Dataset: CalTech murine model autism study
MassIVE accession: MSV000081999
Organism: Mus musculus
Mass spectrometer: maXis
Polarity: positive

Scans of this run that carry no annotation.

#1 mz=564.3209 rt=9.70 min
mass	int %
161.1313	6
177.0355	7
179.0476	5
184.0724	100
233.0578	6
348.6691	6
409.3024	8
411.6868	5
425.2681	5
499.7930	8
500.3007	6
555.2285	6
562.2974	8
564.3274	49

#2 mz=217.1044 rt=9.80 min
mass	int %
105.0149	4
113.0944	6
123.1143	6
131.0027	12
133.9311	12
135.1150	8
135.9241	9
153.9411	7
167.0157	6
174.9606	8
175.9883	4
197.1024	6
206.1241	7
217.1020	100

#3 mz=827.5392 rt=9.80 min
mass	int %
155.0938	12
184.0721	67
305.9812	22
425.2721	100
426.2733	51
509.0694	12
534.9219	11
548.6636	10
786.5973	11
789.3830	11
810.5264	12
811.4958	13
824.5341	16
825.4828	26

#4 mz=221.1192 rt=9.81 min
mass	int %
80.9490	10
95.0872	11
105.0432	12
119.0884	12
131.0029	12
131.0867	17
132.0042	11
139.0075	11
141.0678	9
163.0454	18
164.0773	13
171.0848	10
185.1043	16
221.1186	100

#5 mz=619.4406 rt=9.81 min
mass	int %
83.0883	3
173.0959	3
184.0719	12
228.1392	2
252.9345	2
272.9677	2
349.1667	3
366.7963	3
410.2727	2
477.9863	4
501.6698	2
601.1122	2
616.4791	2
619.4387	100

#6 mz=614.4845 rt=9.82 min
mass	int %
89.0622	11
133.0880	17
177.1110	21
192.9302	10
211.9661	10
259.0483	10
343.1895	11
359.2273	10
415.2470	31
416.2599	19
423.2594	12
569.5989	12
611.3456	12
614.4892	100

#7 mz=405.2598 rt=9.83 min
mass	int %
87.0989	7
121.0987	8
184.0731	100
185.0741	11
188.1026	9
208.1665	10
228.1379	8
256.1888	15
258.0369	7
357.1536	7
373.1840	25
402.6616	9
403.2393	40
405.2576	98

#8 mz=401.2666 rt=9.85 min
mass	int %
86.1022	9
154.9447	6
184.0722	43
213.1139	7
217.0497	6
345.1831	8
367.1917	27
380.2466	7
388.2508	6
389.7532	15
390.2709	7
399.2660	9
399.3097	32
401.2668	100

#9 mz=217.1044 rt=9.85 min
mass	int %
93.0679	10
95.0866	8
98.9746	9
133.9323	19
135.9181	9
137.1286	8
146.9867	9
161.9668	10
166.9924	17
174.9008	9
188.0105	8
197.1170	31
201.1137	8
217.1057	100

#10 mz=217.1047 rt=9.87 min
mass	int %
81.0689	9
91.0553	12
95.0875	10
109.0993	11
131.0008	41
133.9370	7
149.0110	35
165.1066	9
167.0207	6
172.1328	8
197.0926	8
197.1207	94
206.1213	37
217.1058	100

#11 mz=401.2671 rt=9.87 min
mass	int %
173.0811	7
184.0737	48
208.0261	8
240.0312	9
261.1438	7
362.2717	9
367.1953	26
371.2513	12
380.2652	8
390.2679	13
399.2101	17
399.2737	27
399.3065	74
401.2677	100

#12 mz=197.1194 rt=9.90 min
mass	int %
82.9792	9
95.0806	14
96.0890	26
109.0992	18
131.0007	100
132.0041	9
149.0145	51
157.9716	15
158.0170	13
167.0224	34
168.9782	9
177.1650	10
185.9767	11
197.1192	46

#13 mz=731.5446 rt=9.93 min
mass	int %
124.0819	6
146.0937	6
184.0739	100
206.9970	6
231.1486	8
245.1108	7
377.2650	48
378.2443	6
429.6931	6
431.2755	6
477.3410	6
484.0885	6
581.3029	8
731.5406	17

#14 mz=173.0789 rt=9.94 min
mass	int %
85.9420	7
122.9899	9
149.9398	8
151.9417	6
173.0764	100

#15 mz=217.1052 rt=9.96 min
mass	int %
116.1024	4
133.9283	13
135.9219	5
144.0674	4
156.8906	4
158.0160	6
174.9100	6
197.1209	16
217.1057	100

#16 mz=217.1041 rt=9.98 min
mass	int %
90.9775	7
133.9300	18
139.9971	7
141.0231	5
151.9178	5
153.9378	5
164.0118	4
174.9544	7
174.9740	7
182.1219	6
189.9919	6
201.1096	5
211.0062	7
217.1047	100

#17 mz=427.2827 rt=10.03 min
mass	int %
109.0971	10
165.0298	9
165.0680	8
184.0724	14
265.2589	12
277.0328	8
306.9916	9
308.0463	10
311.1880	9
360.2685	8
361.0422	8
397.7531	10
425.2908	25
427.2794	100

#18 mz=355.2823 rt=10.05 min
mass	int %
81.0674	13
97.1032	12
169.9181	11
184.0694	22
211.1159	13
227.0142	11
258.9200	12
295.2258	12
305.9345	12
330.8797	12
332.3051	17
332.6597	13
353.1769	11
355.2795	100

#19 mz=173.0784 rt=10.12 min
mass	int %
128.9592	10
140.0062	10
155.9735	9
158.0851	8
158.9952	9
173.0778	100

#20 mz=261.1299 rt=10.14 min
mass	int %
125.0328	8
191.0685	7
221.1505	12
261.1329	100

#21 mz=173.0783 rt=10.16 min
mass	int %
116.9697	13
130.0646	13
130.9316	9
131.9510	7
151.9345	20
153.9415	9
154.9628	5
173.0782	100

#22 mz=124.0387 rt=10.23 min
mass	int %
80.0482	5
124.0396	100

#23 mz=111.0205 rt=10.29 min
mass	int %
79.0001	28
83.0613	9
84.0001	21
88.0035	85
88.9978	14
93.0016	34
97.0090	100
97.0820	7
98.0004	22
99.0152	12
100.0136	91
101.9529	11
106.0140	13
111.0187	15

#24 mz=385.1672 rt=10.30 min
mass	int %
140.9834	37
177.0201	31
179.0075	34
189.0062	50
193.0016	28
199.0033	46
205.0339	28
211.0284	29
215.0272	27
239.0419	31
251.0575	36
277.0573	27
383.1712	51
385.1706	100

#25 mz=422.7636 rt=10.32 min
mass	int %
86.0946	5
124.9949	4
162.9475	3
163.0197	3
181.0280	4
184.0710	5
331.2191	7
367.1949	100
368.1925	20
369.2010	8
419.2556	8
421.1900	3
421.2419	4
422.7606	20

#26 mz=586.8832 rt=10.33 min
mass	int %
177.1161	10
184.0739	17
295.1997	14
341.3019	12
367.1967	86
368.2007	31
371.2325	12
422.7601	100
423.2665	61
423.7677	37
478.3260	42
479.3402	16
480.3292	11
550.3288	13

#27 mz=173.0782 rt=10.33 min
mass	int %
94.9451	9
153.9569	11
173.0765	100

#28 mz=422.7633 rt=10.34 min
mass	int %
86.0955	6
124.9956	7
163.0175	7
166.0639	5
181.0296	4
184.0747	5
337.1729	4
367.1932	100
368.1960	24
369.1911	8
380.2597	4
385.2034	6
419.2639	4
422.7653	36

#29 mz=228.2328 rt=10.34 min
mass	int %
93.8997	6
116.9740	5
141.9809	4
145.1794	6
145.9640	11
162.9994	5
163.9649	4
184.0184	6
186.9502	5
190.1002	6
204.9608	6
207.1230	9
213.9950	5
228.2310	100

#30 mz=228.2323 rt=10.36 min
mass	int %
91.0543	12
95.0825	8
98.0995	11
144.9773	9
148.9559	5
159.9867	8
212.8278	4
228.2322	100

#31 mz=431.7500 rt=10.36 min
mass	int %
86.0951	32
124.9969	29
163.0163	36
166.0616	41
166.9978	18
181.0190	19
184.0724	100
185.0110	19
186.0183	18
199.0010	26
200.9990	19
211.0276	31
383.1598	26
385.1638	57

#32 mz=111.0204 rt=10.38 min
mass	int %
78.9942	72
83.9944	33
88.0052	100
89.0028	25
91.9892	31
96.0098	18
97.0098	57
97.9996	28
100.0157	49
109.0187	66

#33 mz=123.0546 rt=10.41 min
mass	int %
80.0498	4
123.0546	100

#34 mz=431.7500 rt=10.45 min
mass	int %
86.0963	60
95.0806	28
111.0752	29
147.0164	36
184.0715	100
207.0256	46
249.0401	32
252.0584	32
263.0410	30
382.1654	53
383.1603	32
387.1605	36
423.7526	31
431.7527	51

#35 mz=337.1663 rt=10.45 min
mass	int %
156.9613	8
169.0202	13
183.0165	12
184.9833	22
185.0158	12
186.9809	17
189.0042	13
191.0054	13
199.0057	18
203.0299	12
205.0246	12
225.0385	24
227.0603	8
337.1693	100

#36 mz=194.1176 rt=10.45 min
mass	int %
120.0134	5
135.0429	14
152.0680	5
166.9642	3
175.1055	6
181.0537	6
194.1192	100

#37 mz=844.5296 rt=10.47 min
mass	int %
86.0989	7
162.9536	18
184.0727	35
239.2347	8
367.1956	26
422.7682	29
423.2550	7
478.3249	17
479.3353	11
785.4556	17
785.5142	15
786.4553	14
808.0056	9
844.5316	100

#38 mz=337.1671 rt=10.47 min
mass	int %
144.9917	7
164.9977	8
174.9913	9
181.0240	8
185.0112	9
198.9985	14
203.0186	21
205.0307	10
225.0433	9
227.0366	8
239.0615	11
279.0905	13
335.1534	9
337.1659	100

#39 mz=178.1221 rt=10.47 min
mass	int %
97.0391	7
119.0503	15
133.1026	5
159.9742	13
166.9989	7
178.1208	100

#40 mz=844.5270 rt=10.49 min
mass	int %
86.0948	12
162.9579	14
184.0715	53
320.2030	6
327.2886	7
574.2495	6
623.5120	10
661.4634	8
661.5450	7
741.5250	7
785.4475	23
786.4589	18
841.5411	8
844.5176	100

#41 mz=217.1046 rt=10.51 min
mass	int %
111.1157	15
121.0974	12
130.9971	8
156.8831	5
191.1525	12
217.1048	100

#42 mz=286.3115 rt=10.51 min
mass	int %
85.1030	5
192.8806	8
210.8907	7
230.8765	6
233.8661	9
246.1010	7
246.9744	8
248.1680	6
249.1806	6
262.8954	5
263.8910	10
279.8981	5
284.0748	6
286.3135	100

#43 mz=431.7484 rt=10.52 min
mass	int %
124.9987	35
163.0140	49
167.0056	25
184.0710	100
185.0761	24
189.0037	41
201.0093	26
205.0144	23
219.0457	28
237.0542	29
277.0517	25
382.1672	32
385.1728	66
419.2559	40

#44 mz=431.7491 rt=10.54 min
mass	int %
86.0963	30
155.0012	16
163.0131	35
164.9955	18
184.0732	100
198.9998	15
203.0220	16
211.0276	15
215.0171	23
233.0798	18
237.0427	15
382.1711	45
383.1601	21
419.2624	14

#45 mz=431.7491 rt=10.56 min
mass	int %
86.0965	100
124.9994	48
163.0137	51
168.0066	23
169.0087	38
174.9889	38
181.0288	26
184.0742	46
189.0033	46
369.2103	33
382.1701	28
383.1689	42
385.1674	47
419.2612	58

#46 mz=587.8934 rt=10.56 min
mass	int %
137.0656	6
163.0163	6
184.0746	7
313.2044	6
367.1945	74
368.1945	20
422.7624	100
423.2605	20
423.7675	17
424.7665	5
478.2603	6
478.3326	32
479.3307	11
480.3633	5

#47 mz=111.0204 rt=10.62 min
mass	int %
78.9992	35
83.9970	9
88.0049	38
89.0094	12
91.0055	12
97.0088	100
97.9989	12
100.0059	9
101.0111	10
109.0233	14

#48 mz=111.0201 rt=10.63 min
mass	int %
78.9975	61
79.9974	12
81.9596	12
83.9951	13
87.0034	12
87.9357	7
88.0047	85
91.0050	13
97.0095	100
98.0017	24
100.0122	25
106.0114	12
109.0201	17
111.0216	13

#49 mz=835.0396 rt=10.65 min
mass	int %
184.0731	100
478.3332	51
550.3339	55
551.3332	17
623.5107	11
647.4927	21
648.4963	19
651.5314	22
652.5361	10
772.4866	10
830.5679	12
831.5628	68
832.5910	19
835.0334	25

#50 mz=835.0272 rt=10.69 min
mass	int %
146.9808	16
184.0739	100
478.3281	19
550.3328	26
647.4855	13
648.4904	13
651.5388	14
652.5405	12
771.5037	9
772.4826	14
830.5612	10
831.5602	32
832.5779	11
835.0381	14

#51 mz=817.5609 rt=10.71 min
mass	int %
86.0939	9
146.9837	7
184.0741	100
185.0803	8
478.3328	6
502.3281	7
645.4878	18
646.4911	7
769.4788	12
770.4816	6
806.5753	35
807.5790	27
814.6937	7
817.5583	10

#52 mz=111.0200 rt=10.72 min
mass	int %
77.9996	16
78.9991	10
83.9894	9
84.9950	15
88.0046	65
89.0026	15
97.0092	100
99.0145	15
101.0162	16
106.0172	30
109.0206	50

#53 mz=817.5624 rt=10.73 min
mass	int %
124.9986	4
184.0735	100
185.0766	3
550.3228	3
623.4905	3
645.4957	4
646.4971	3
769.4860	4
770.4787	4
806.5694	9
807.5833	8
808.5786	5
815.7064	3
817.5566	3

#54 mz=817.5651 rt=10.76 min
mass	int %
121.1018	3
146.9839	4
184.0724	100
185.0766	10
337.2742	7
368.2043	3
385.2751	4
550.3359	5
623.4893	3
796.5416	4
806.5723	29
807.5735	13
814.5558	5
815.5783	4

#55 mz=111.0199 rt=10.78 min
mass	int %
78.9985	83
83.9937	34
88.0033	100
89.0022	38
92.0304	15
93.9985	22
97.0089	86
98.0041	33
100.0117	21
101.0099	19
109.0192	23
111.0186	19

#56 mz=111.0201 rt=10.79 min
mass	int %
79.9974	20
83.9976	17
88.0044	100
97.0098	92
98.0046	19
100.0114	31
105.9468	19
106.0145	25
109.0164	13
109.0656	9

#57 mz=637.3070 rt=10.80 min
mass	int %
141.0712	4
147.1175	8
151.0155	6
184.0701	5
232.1149	6
250.7930	5
337.0277	22
393.0858	24
469.1219	10
525.1313	9
525.1820	16
581.2393	58
582.2469	18
637.3066	100

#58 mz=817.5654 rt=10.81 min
mass	int %
86.0959	6
146.9829	7
184.0740	100
185.0781	6
385.2751	7
478.3349	4
645.4749	9
769.4651	7
771.4839	4
806.5703	43
807.5748	15
808.5823	6
813.7166	4
814.5588	8

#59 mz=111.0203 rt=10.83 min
mass	int %
79.0009	42
79.9978	19
83.9957	42
87.0047	16
87.9995	17
89.0022	15
97.0087	100
97.9992	54
100.0125	96
101.0103	15
106.0111	43
109.0214	49
111.0201	20

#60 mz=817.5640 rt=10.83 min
mass	int %
146.9834	5
184.0739	100
185.0784	6
385.2798	4
550.3265	4
633.4728	4
769.4752	9
806.5724	19
807.5759	16
808.5710	4
813.6091	6
814.5539	5
814.7006	6
815.6952	5

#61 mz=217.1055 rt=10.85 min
mass	int %
145.0631	8
148.1060	13
176.9461	13
199.1848	9
217.1028	100

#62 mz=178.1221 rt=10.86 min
mass	int %
81.0729	9
118.9645	11
119.0482	20
120.0500	12
137.0646	13
137.9223	16
137.9653	8
155.8966	9
178.1207	100

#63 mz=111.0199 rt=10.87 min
mass	int %
78.9974	39
83.9983	78
88.0045	100
89.0021	37
97.0096	59
98.0007	32
100.0149	33
101.0108	38
106.0151	41
109.0156	34

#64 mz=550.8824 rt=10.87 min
mass	int %
163.0129	7
163.0442	6
223.0664	8
367.1951	73
368.2034	29
419.2569	8
422.7655	100
423.2650	46
423.7542	8
424.2685	8
478.3284	60
479.2823	6
479.3332	20
527.9882	7

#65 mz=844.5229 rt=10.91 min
mass	int %
146.9787	12
162.9535	23
184.0715	45
313.2586	11
623.5118	10
662.4872	10
785.4529	42
786.4579	20
788.4318	8
808.0062	12
840.5757	8
841.5462	10
842.5493	14
844.5325	100

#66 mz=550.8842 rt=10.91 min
mass	int %
163.0112	9
295.1941	9
367.1932	63
368.1932	35
385.1986	8
419.2535	6
422.7636	100
423.2261	11
423.2680	48
423.7574	10
478.2581	6
478.3334	54
479.3261	15
527.9990	7

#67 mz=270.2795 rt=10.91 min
mass	int %
97.9912	9
137.1124	8
270.2830	100

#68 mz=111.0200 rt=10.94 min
mass	int %
78.9988	31
79.9942	26
88.0027	100
91.9694	8
91.9921	18
93.0034	13
97.0098	52
97.0435	5
98.0070	8
98.9986	7
99.9645	7
105.9905	6
106.0136	24
109.0167	34

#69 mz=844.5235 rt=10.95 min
mass	int %
124.9977	8
162.9556	14
184.0731	85
185.0742	11
212.1264	8
313.2705	9
657.4732	34
781.4546	14
785.4581	28
786.4579	8
840.5356	41
841.5282	22
842.5420	38
844.5242	100

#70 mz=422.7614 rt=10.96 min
mass	int %
163.0163	5
172.0477	4
184.0776	5
237.0800	5
261.0644	4
277.1176	7
316.9966	5
321.1956	5
339.1592	5
367.1935	100
368.1963	19
389.2413	4
419.2544	4
422.7622	37

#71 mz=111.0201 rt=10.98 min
mass	int %
78.9999	30
79.9894	11
88.0042	100
88.8852	7
88.9999	18
97.0087	42
97.9999	23
100.0133	18
106.0170	10
106.9255	8
107.0118	9
109.0216	10
111.0209	14

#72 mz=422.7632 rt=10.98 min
mass	int %
86.0962	5
95.0874	5
163.0158	19
171.1395	12
184.0758	9
241.0643	5
256.1215	7
283.2630	6
337.1383	8
367.1958	100
368.1980	32
369.2050	7
385.2079	8
422.7582	23

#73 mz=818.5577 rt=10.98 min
mass	int %
124.9998	4
146.9815	6
184.0738	100
185.0787	5
385.2784	4
550.3437	4
645.4918	5
675.5455	3
769.4625	3
806.5640	14
807.5790	7
815.7040	3
816.5581	4
818.5576	25

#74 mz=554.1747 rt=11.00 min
mass	int %
207.0343	19
223.0628	92
225.0380	19
281.0519	50
285.0074	32
286.0097	14
287.0056	12
299.0624	33
355.0710	74
356.0659	15
371.1009	100
372.1014	39
373.0984	28
478.3379	11

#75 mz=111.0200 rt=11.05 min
mass	int %
78.9984	33
83.9985	10
88.0035	100
88.0666	4
89.0012	14
90.1066	3
91.0077	3
97.0093	74
98.0058	23
100.0124	28
100.1351	4
106.0143	12
109.0216	9
111.0218	8

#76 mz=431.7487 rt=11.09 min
mass	int %
86.0947	22
163.0123	32
164.9964	19
166.0658	29
169.0155	20
184.0737	100
259.7375	20
277.0760	22
285.1167	19
382.1692	68
385.1723	23
419.2534	28
429.3132	24
431.7497	44

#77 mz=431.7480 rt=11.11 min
mass	int %
86.0952	72
163.0132	39
169.0155	36
176.9925	46
181.0279	33
184.0700	100
191.0034	23
193.0509	32
198.9968	35
211.0257	45
277.0715	24
382.1654	59
383.1722	46
385.1627	36

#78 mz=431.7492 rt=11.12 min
mass	int %
130.0696	30
163.0125	34
184.0729	63
189.0062	44
191.0323	30
193.0555	29
201.0029	30
207.0322	42
213.0196	30
237.0445	31
275.0563	37
382.1670	67
383.1794	33
385.1680	100

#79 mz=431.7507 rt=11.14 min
mass	int %
86.0971	83
125.0000	52
176.9947	32
181.0255	23
184.0715	100
211.0282	25
237.0419	22
251.0406	24
251.0581	23
264.0660	27
271.0936	23
382.1684	31
419.2547	41
431.7452	41

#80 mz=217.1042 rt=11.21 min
mass	int %
133.9324	17
217.1059	100

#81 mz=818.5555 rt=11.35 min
mass	int %
124.9999	3
146.9818	3
184.0736	100
185.0757	6
186.0782	2
645.4932	4
772.5227	2
806.5642	6
807.5756	4
814.5471	5
815.5483	6
816.5532	6
818.5555	44

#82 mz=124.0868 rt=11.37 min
mass	int %
115.9636	4
124.0874	100

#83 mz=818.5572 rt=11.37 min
mass	int %
86.0949	2
166.0582	3
184.0734	100
185.0794	3
186.0832	2
806.5618	6
807.5748	5
814.5507	7
815.5253	5
816.5557	4
818.5567	26

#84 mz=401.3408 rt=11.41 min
mass	int %
97.0611	14
173.1331	19
189.9991	9
190.0995	9
203.1837	9
229.1604	16
305.2805	10
323.2712	11
365.3112	9
371.2408	9
380.2369	9
384.3405	10
399.2430	11
401.3439	100

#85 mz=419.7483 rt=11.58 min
mass	int %
86.0962	73
124.9948	44
165.0214	45
169.0116	40
179.0104	64
181.0216	52
184.0732	76
223.0283	55
229.0351	54
245.0412	43
263.0608	42
358.1666	81
361.1667	100
362.1668	41

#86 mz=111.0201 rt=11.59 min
mass	int %
78.9997	74
83.9991	20
88.0030	84
88.0198	22
89.0036	40
92.9997	17
98.9985	18
100.0116	100
101.9476	9
106.0155	14
109.0146	20

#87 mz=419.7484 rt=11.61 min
mass	int %
86.0962	76
125.0001	86
131.0014	45
163.0142	79
176.9946	42
182.9952	49
184.0697	100
191.0149	51
191.0340	37
193.0286	36
241.0370	47
265.0731	42
358.1681	38
361.1681	65

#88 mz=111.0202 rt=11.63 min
mass	int %
83.9973	42
88.0038	100
97.0081	44
100.0134	66
100.0649	20
106.0134	41
109.0181	29
111.0187	18

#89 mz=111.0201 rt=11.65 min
mass	int %
79.0005	100
88.0060	51
89.0441	26
91.0073	63
97.0069	22
98.0036	42
100.0112	36
101.0097	24
101.9920	21
106.0152	37

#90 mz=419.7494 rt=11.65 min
mass	int %
86.0944	43
163.0166	73
184.0729	86
185.0116	38
191.0039	35
225.0229	38
251.0307	42
263.0638	34
280.1054	41
344.6802	41
358.1691	85
361.1657	100
362.1621	67
363.1721	40

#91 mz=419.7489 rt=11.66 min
mass	int %
98.0861	22
125.0005	27
163.0148	45
177.0082	26
179.0066	20
184.0745	100
199.0007	21
207.0756	23
225.0047	21
225.0402	32
358.1558	30
361.1690	36
363.1684	44
419.7482	32
